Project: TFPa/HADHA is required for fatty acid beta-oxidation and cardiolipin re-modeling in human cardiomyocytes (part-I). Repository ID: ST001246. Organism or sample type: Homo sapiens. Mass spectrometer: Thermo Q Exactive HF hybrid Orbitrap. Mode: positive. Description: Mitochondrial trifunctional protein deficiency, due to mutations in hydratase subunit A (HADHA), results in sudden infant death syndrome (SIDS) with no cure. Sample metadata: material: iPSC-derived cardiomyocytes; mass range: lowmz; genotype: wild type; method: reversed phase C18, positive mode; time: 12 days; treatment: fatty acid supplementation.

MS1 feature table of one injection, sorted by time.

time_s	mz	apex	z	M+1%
664	213.2304	2.1e5	-	-
664	432.2381	2.0e5	-	-
664	217.9674	1.7e5	-	-
664	917.7925	6.0e5	1	76
664	1032.8942	4.3e5	1	69
664	158.1538	2.0e5	-	-
664	982.9186	1.9e5	-	-
665	886.8219	2.1e6	1	60
665	1006.8789	1.1e6	1	81
665	892.7805	3.8e5	-	-
665	909.8647	3.0e5	-	-
665	226.2166	2.7e5	-	-
665	894.8460	2.2e5	1	34
665	873.7311	2.1e5	-	-
665	916.8329	1.7e5	-	-
665	936.8922	1.0e6	1	67
665	899.7456	4.2e5	1	66
665	941.7313	3.6e5	1	81
665	213.1965	3.0e5	-	-
665	195.1227	2.8e5	-	-
665	942.8482	2.0e5	-	-
665	579.5344	5.2e5	1	20
665	964.9167	5.2e5	-	-
665	920.8618	3.3e5	1	63
665	915.7156	2.0e5	-	-
666	882.8300	5.4e5	-	-
666	915.8461	2.4e5	-	-
667	214.1018	1.0e6	-	-
667	924.8869	5.3e5	-	-
667	219.9509	4.5e5	-	-
667	226.2110	3.0e5	2	30
667	968.7495	2.6e5	1	43
667	226.4615	2.4e5	-	-
667	965.9208	2.2e5	-	-
667	213.2027	1.8e5	-	-
667	962.9101	2.1e6	1	54
667	934.8780	7.5e5	1	60
667	219.7002	7.0e5	2	15
667	226.2038	5.6e5	2	16
667	219.7070	4.3e5	-	-
